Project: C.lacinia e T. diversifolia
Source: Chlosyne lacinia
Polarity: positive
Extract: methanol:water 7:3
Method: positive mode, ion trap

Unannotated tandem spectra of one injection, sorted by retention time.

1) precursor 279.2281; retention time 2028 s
m/z Intensity
85.0856 9
149.1658 28
198.9915 7
201.1519 12
210.9295 9
219.1359 100
230.1481 22

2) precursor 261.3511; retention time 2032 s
m/z Intensity
173.1482 100
201.1483 35
203.0853 30
204.0539 20
208.2106 35
215.1501 30
242.0546 48
243.1626 13

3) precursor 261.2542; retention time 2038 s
m/z Intensity
151.1737 9
155.1482 20
173.0533 10
201.1805 18
214.1483 21
215.2732 39
225.2108 33
243.1967 100

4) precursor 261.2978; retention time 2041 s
m/z Intensity
200.8671 15
215.1796 27
236.1478 7
242.9668 100
243.1739 10

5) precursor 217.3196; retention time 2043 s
m/z Intensity
81.1331 100

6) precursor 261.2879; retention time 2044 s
m/z Intensity
155.0536 18
197.2413 17
201.1176 62
202.9922 40
213.1482 100
215.2391 63
233.1796 91
243.2027 99

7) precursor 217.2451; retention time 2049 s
m/z Intensity
91.2387 100
175.0231 43

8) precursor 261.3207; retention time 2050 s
m/z Intensity
173.0233 60
199.1171 100
215.1568 14
218.2099 15
220.9915 23
243.1503 28

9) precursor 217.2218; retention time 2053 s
m/z Intensity
81.0964 97
176.1483 77
193.2106 82
193.9608 100
200.2409 37

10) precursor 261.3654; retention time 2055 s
m/z Intensity
159.1165 43
197.0855 100
199.1449 8
215.0932 38
244.2420 58
245.2106 32

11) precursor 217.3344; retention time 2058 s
m/z Intensity
159.0857 86
171.9022 100
176.0237 49
177.0544 94

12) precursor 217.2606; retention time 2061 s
m/z Intensity
166.1482 45
170.0532 19
189.2104 100
202.2104 49

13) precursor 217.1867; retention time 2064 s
m/z Intensity
194.3232 100

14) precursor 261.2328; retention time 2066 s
m/z Intensity
201.2414 95
217.0229 75
225.1795 100
233.2722 39

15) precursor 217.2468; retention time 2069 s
m/z Intensity
81.0954 100
169.0796 5
176.0826 24

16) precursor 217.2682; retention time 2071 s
m/z Intensity
149.1799 100

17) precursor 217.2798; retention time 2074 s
m/z Intensity
81.1997 73
91.2108 62
175.9915 100
189.1477 45

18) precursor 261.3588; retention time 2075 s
m/z Intensity
160.1792 27
194.0228 15
217.0856 100
243.1993 51

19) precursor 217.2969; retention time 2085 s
m/z Intensity
81.1467 66
176.0219 39
189.2739 100

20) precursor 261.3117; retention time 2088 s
m/z Intensity
197.1482 83
215.0333 28
215.2207 24
219.1171 76
225.1169 96
242.1458 11
243.1167 100

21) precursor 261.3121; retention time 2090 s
m/z Intensity
173.0859 66
199.3664 52
215.1796 65
243.1795 100

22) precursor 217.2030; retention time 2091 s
m/z Intensity
91.3236 82
174.9920 100
176.1172 86

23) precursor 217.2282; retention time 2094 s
m/z Intensity
108.1478 88
148.9607 72
175.0858 59
189.3354 100

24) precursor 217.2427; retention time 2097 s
m/z Intensity
81.1779 32
129.1171 100
149.1480 42
175.0515 7

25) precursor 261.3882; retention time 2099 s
m/z Intensity
189.1477 15
193.8671 36
201.1168 31
215.0547 15
243.1951 100

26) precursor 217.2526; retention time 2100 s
m/z Intensity
81.1224 37
175.0173 8
176.1165 100

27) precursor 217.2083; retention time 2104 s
m/z Intensity
133.9917 100
157.1484 69
174.9617 87
206.0845 74

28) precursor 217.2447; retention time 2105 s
m/z Intensity
81.0852 90
128.3031 100

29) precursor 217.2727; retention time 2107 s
m/z Intensity
188.2413 100

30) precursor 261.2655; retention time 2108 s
m/z Intensity
176.0568 13
215.1470 5
243.1687 100
